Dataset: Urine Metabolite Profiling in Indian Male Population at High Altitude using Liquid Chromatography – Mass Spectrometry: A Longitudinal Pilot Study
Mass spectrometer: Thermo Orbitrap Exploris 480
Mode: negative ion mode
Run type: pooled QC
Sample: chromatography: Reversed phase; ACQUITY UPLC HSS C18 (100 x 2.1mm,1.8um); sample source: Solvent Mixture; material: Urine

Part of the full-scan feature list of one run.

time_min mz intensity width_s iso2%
10.40 155.8651 8.6e6 6 -
10.41 197.8114 1.8e6 17 -
10.43 153.8681 1.4e7 10 -
10.43 119.0347 4.0e6 12 -
10.45 115.9205 5.8e6 6 -
10.45 157.8620 2.0e6 24 -
10.46 155.8651 8.7e6 9 -
10.46 144.9230 2.9e6 9 -
10.46 154.8682 1.8e6 24 -
10.48 212.9783 4.9e6 8 -
10.48 112.9853 3.9e6 13 -
10.48 128.0350 3.2e6 6 -
10.49 136.8913 5.5e6 7 -
10.49 444.1040 4.7e6 6 94
10.49 383.1880 2.0e6 5 -
10.51 153.8683 1.2e7 4 -
10.51 402.1618 2.7e6 6 37
10.51 196.9954 2.1e6 11 -
10.54 168.9887 1.2e7 45 -
10.56 195.9991 2.6e6 7 -
10.58 160.8414 1.6e7 18 -
10.58 193.8149 7.0e6 17 -
10.58 196.9954 5.5e6 7 -
10.58 167.8361 2.8e6 6 -
10.58 135.8944 2.7e6 10 -
10.58 172.8418 2.7e6 6 -
10.58 174.8389 2.3e6 6 -
10.59 136.8913 7.6e6 15 -
10.61 144.9230 2.6e6 7 -
10.62 100.9334 1.1e7 4 -
10.64 119.0347 3.2e6 11 -
10.64 128.0350 2.9e6 17 -
10.69 155.8651 6.4e6 8 -
10.70 201.8012 9.9e6 7 -
10.72 100.9334 1.1e7 9 -
10.72 212.9784 4.3e6 9 -
10.72 119.0349 2.8e6 8 -
10.74 112.9853 4.3e6 16 -
10.75 115.9205 5.8e6 20 -
10.75 323.1053 2.7e6 31 -
10.80 128.0351 2.5e6 3 -
10.82 162.8385 8.2e6 5 -
10.82 153.8683 6.4e6 5 -
10.82 155.8651 4.4e6 9 -
10.85 212.9784 4.5e6 5 -
10.87 136.8913 2.7e6 4 -
10.88 144.9231 2.3e6 9 -
10.90 162.8384 7.3e6 7 -
10.92 100.9334 1.2e7 9 -
10.92 115.9205 6.0e6 17 -
10.92 119.0347 3.0e6 10 -
10.92 128.0350 2.8e6 14 -
10.93 112.9854 4.4e6 4 -
10.95 132.8675 2.3e6 6 -
10.96 100.9334 1.2e7 6 -
10.96 155.8651 3.7e6 13 -
10.96 136.8913 3.2e6 13 -
10.96 333.1342 2.3e6 42 -
11.00 193.8153 2.1e6 7 -
11.03 132.8675 2.1e6 10 -
11.06 100.9335 1.2e7 6 -
11.06 212.9784 4.8e6 14 -
11.11 153.8683 2.9e6 4 -
11.11 119.0349 2.5e6 8 -
11.13 100.9335 1.1e7 10 -
11.13 116.9283 1.8e6 14 -
11.21 132.8675 2.0e6 21 -
11.26 134.8945 6.1e6 4 -
11.32 128.0350 2.7e6 16 -
11.34 100.9335 8.6e6 17 -
11.34 112.9854 5.3e6 35 -
11.34 115.9205 4.3e6 8 -
11.34 162.8387 2.8e6 5 -
11.35 160.8414 3.4e6 68 -
11.39 212.9784 4.5e6 18 -
11.43 162.8387 2.7e6 6 -
11.43 128.0350 2.7e6 9 -
11.55 168.9888 1.0e7 93 -
11.56 132.8675 2.0e6 19 -
11.58 112.9854 5.2e6 5 -
11.60 208.0720 2.0e6 26 -
11.61 115.9205 3.5e6 12 -
11.63 119.0347 2.1e6 6 -
11.66 134.8946 2.3e6 5 -
11.71 119.0347 2.4e6 10 -
11.79 134.8943 2.1e6 4 -
11.81 124.9547 2.0e6 19 -
11.84 119.0348 2.0e6 6 -
11.86 100.9335 5.3e6 3 -
11.86 134.8943 2.2e6 11 -
11.89 112.9854 5.1e6 22 -
11.92 119.0347 2.0e6 18 -
11.96 100.9335 5.0e6 33 -
12.04 208.0720 2.1e6 27 -
12.05 132.8675 1.9e6 24 -
12.22 128.0350 2.4e6 10 -
12.25 208.0720 2.1e6 35 -
12.51 132.8675 2.8e6 10 -
12.53 123.9018 2.2e6 30 -
12.56 128.0350 2.3e6 4 -
12.65 128.0350 2.2e6 4 -
12.71 160.8414 3.4e6 17 -
12.71 162.8385 3.4e6 12 -
12.76 162.8385 3.4e6 5 -
12.78 208.0720 1.7e6 34 -
12.81 124.9547 1.9e6 54 -
12.81 100.9334 1.7e6 6 -
12.91 128.0350 2.2e6 25 -
13.12 160.8414 5.2e6 24 -
13.18 128.0350 2.2e6 9 -
13.20 160.8415 5.0e6 5 -
13.32 160.8414 5.8e6 9 -
13.32 162.8385 5.6e6 26 -
13.35 128.0350 2.4e6 10 -
13.35 212.9784 2.0e6 4 -
13.36 223.7974 7.1e6 4 -
13.36 132.8675 6.8e6 10 -
13.36 221.7997 4.6e6 4 -
13.36 112.9854 4.2e6 16 -
13.36 225.7950 3.4e6 4 -
13.36 134.8646 3.3e6 30 -
13.36 325.1832 2.3e6 6 -
13.38 162.8385 5.9e6 10 -
13.38 132.8675 3.4e6 8 -
13.43 124.9547 1.7e6 3 -
13.54 197.8072 5.2e6 23 -
13.58 128.0350 2.2e6 16 -
13.59 195.8101 4.2e6 25 -
13.59 132.8675 2.8e6 5 -
13.63 164.8355 2.2e6 23 -
13.64 162.8385 6.6e6 13 -
13.64 160.8415 6.3e6 15 -
13.66 124.9547 1.8e6 32 -
13.68 132.8675 2.8e6 18 -
13.71 112.9854 3.6e6 11 -
13.73 114.9361 1.7e6 26 -
13.74 162.8385 6.2e6 6 -
13.79 178.0503 1.0e7 19 -
13.84 162.8385 6.5e6 5 -
13.87 164.8355 1.9e6 9 -
13.94 162.8385 5.6e6 5 -
13.96 112.9854 3.7e6 20 -
13.99 124.9547 1.8e6 7 -
14.04 162.8385 5.4e6 5 -
14.04 132.8675 4.2e6 20 -
14.04 123.9018 4.1e6 58 -
14.06 114.9361 1.9e6 7 -
14.09 136.8628 1.6e7 3 -
14.09 170.8702 9.3e6 5 -
14.09 146.9381 7.8e6 4 -
14.09 126.8807 7.7e6 5 -
14.09 172.8672 6.1e6 5 -
14.09 102.9566 4.9e6 4 -
14.09 128.8778 4.6e6 6 -
14.09 258.9149 3.9e6 4 -
14.09 151.0606 2.8e6 4 -
14.09 180.9724 2.7e6 4 -
14.09 192.9281 2.4e6 3 -
14.09 138.8597 2.2e6 3 -
14.09 462.8033 1.8e6 4 -
14.10 336.8575 1.5e7 4 -
14.10 102.9486 1.0e7 4 -
14.10 180.8990 9.4e6 4 -
14.10 174.9555 9.0e6 3 -
14.10 338.8576 8.3e6 4 -
14.10 326.8288 6.8e6 4 -
14.10 136.9094 6.2e6 7 -
14.10 231.9308 3.6e6 10 -
14.10 119.0347 3.2e6 6 -
14.10 340.8531 3.1e6 5 -
14.10 170.8326 2.9e6 3 -
14.10 187.9412 2.7e6 6 -
14.10 146.9229 2.7e6 4 -
14.10 182.8960 2.7e6 5 -
14.10 310.8565 2.6e6 3 -
14.10 102.9334 2.6e6 4 -
14.10 349.8657 2.5e6 4 -
14.10 143.9385 2.5e6 4 -
14.10 187.9281 2.2e6 4 -
14.10 138.9065 2.1e6 9 -
14.10 316.8000 2.0e6 4 -
14.10 146.9608 1.8e6 3 -
14.10 151.0065 1.8e6 10 -
14.12 226.3883 2.4e6 14 -
14.12 362.8739 1.8e6 6 -
14.12 145.9303 1.8e6 9 -
14.14 379.1206 1.1e7 12 -
14.14 128.0350 9.8e6 12 -
14.14 232.0583 9.7e6 13 -
14.14 231.0505 6.1e6 17 -
14.14 255.8211 6.1e6 10 -
14.14 459.0772 4.1e6 12 13
14.14 158.8461 3.4e6 7 -
14.14 225.0589 3.1e6 12 -
14.14 219.8445 2.9e6 8 -
14.14 221.8417 2.5e6 9 -
14.14 134.8658 2.5e6 4 -
14.14 166.8325 2.1e6 7 -
14.14 233.0662 1.9e6 14 -
14.14 147.0294 1.9e6 25 -
14.15 238.0765 1.2e7 9 -
14.15 245.0661 3.9e6 12 -
14.15 151.0607 3.3e6 13 -
14.15 225.0687 2.1e6 9 -
14.15 449.1292 2.1e6 11 -
14.15 259.8152 2.0e6 9 -
14.15 247.0719 2.0e6 14 -
14.17 129.0190 2.7e6 35 -
14.19 257.8181 4.7e6 7 -
14.19 199.0968 3.2e6 26 -
14.19 134.0607 2.8e6 11 -
14.20 201.8012 1.2e7 5 -
14.20 112.0514 2.0e6 32 -
14.22 126.0306 6.3e6 10 -
14.22 205.8388 4.0e6 11 -
14.22 177.0398 2.0e6 24 -
14.24 227.1280 2.0e6 25 -
14.24 127.8699 1.8e6 19 -
14.25 201.8012 1.5e7 4 8
14.25 193.8149 6.5e6 9 -
14.25 207.8359 5.7e6 14 -
14.25 119.0347 4.3e6 10 -
14.25 125.8729 2.7e6 16 -
14.25 163.8463 2.7e6 14 -
14.25 196.8106 2.4e6 18 -
14.25 181.0711 1.8e6 46 -
14.27 134.0607 2.8e6 7 -
14.27 117.9284 2.6e6 4 -
14.27 100.9334 1.8e6 3 -
14.29 187.0969 3.0e6 14 -
14.30 128.0350 7.9e6 15 -
14.30 161.8492 2.2e6 19 -
14.32 159.0657 1.8e6 21 -
14.34 127.0146 3.3e6 15 -
14.35 119.0347 3.9e6 4 -
14.35 187.0969 3.1e6 4 -
14.35 198.8076 2.5e6 23 -
14.35 151.0607 2.1e6 4 -
14.42 119.0347 4.2e6 19 -
14.42 179.0707 3.1e6 12 -
14.42 151.0607 2.2e6 10 -
14.47 160.8414 8.7e6 5 -
14.48 126.0306 5.9e6 16 -
14.48 116.9283 1.8e6 12 -
14.50 201.1124 2.7e6 48 -
14.51 187.0969 3.2e6 10 -
14.51 173.0813 2.0e6 32 -
14.53 162.8388 5.9e6 7 -
14.55 201.8012 6.9e6 14 -
14.58 160.8414 7.6e6 5 -
14.58 151.0607 2.1e6 8 -
14.61 199.0968 1.9e6 9 -
14.66 160.8414 7.2e6 16 -
14.66 112.9854 2.7e6 10 -
14.68 127.0146 3.2e6 32 -
14.68 151.0607 2.2e6 20 -
14.69 187.0969 3.1e6 23 -
14.79 201.8012 6.2e6 5 -
14.84 119.0349 3.2e6 5 -
14.84 159.0657 1.7e6 18 -
14.87 201.8012 6.2e6 31 -
14.87 162.8386 6.0e6 12 -
14.94 128.0350 5.8e6 14 -
14.94 134.0608 2.4e6 14 -
14.96 119.0347 4.5e6 13 -
14.96 173.0813 1.8e6 9 -
14.97 126.0306 5.9e6 8 -
14.97 160.8414 5.3e6 7 -
14.99 134.0608 2.5e6 6 -
15.00 151.0607 2.1e6 17 -
15.04 187.0969 2.5e6 7 -
15.05 160.8414 5.5e6 8 -
15.10 127.0146 3.0e6 46 -
15.10 173.0813 1.9e6 8 -
15.12 126.0306 5.7e6 14 -
15.12 162.8385 4.9e6 10 -
15.12 119.0347 4.3e6 18 -
15.13 134.0608 2.3e6 20 -
15.13 129.0190 1.7e6 22 -
15.15 187.0969 2.3e6 10 -
15.18 193.8152 2.4e6 8 -
15.25 112.9854 2.9e6 7 -
15.25 151.0607 2.4e6 8 -
15.30 126.0306 6.0e6 9 -
15.30 128.0350 5.7e6 10 -
15.30 129.0190 1.7e6 6 -
15.31 162.8387 4.6e6 6 -
15.33 160.8414 6.1e6 27 -
15.35 162.8384 5.3e6 8 -
15.36 201.8012 5.4e6 4 -
15.38 151.0607 2.3e6 17 -
15.38 129.0190 1.9e6 6 -
15.43 126.0306 6.0e6 4 -
15.43 112.9854 3.1e6 19 -
15.48 126.0306 6.2e6 19 -
15.49 134.0608 2.7e6 18 -
15.51 119.0347 4.5e6 12 -
15.53 179.0536 3.3e6 8 -
15.54 159.0657 1.7e6 12 -
15.57 201.8012 5.6e6 12 -
15.59 162.8385 5.2e6 10 -
15.62 128.0350 6.0e6 22 -
15.66 160.8414 5.7e6 22 -
15.67 162.8385 5.2e6 6 -
15.69 112.9856 2.3e6 7 -
15.72 179.0536 3.3e6 15 -
15.72 151.0607 2.5e6 15 -
15.74 119.0347 4.4e6 12 -
15.80 173.0813 1.9e6 11 -
15.82 128.0350 6.4e6 13 -
15.88 126.0306 6.0e6 13 -
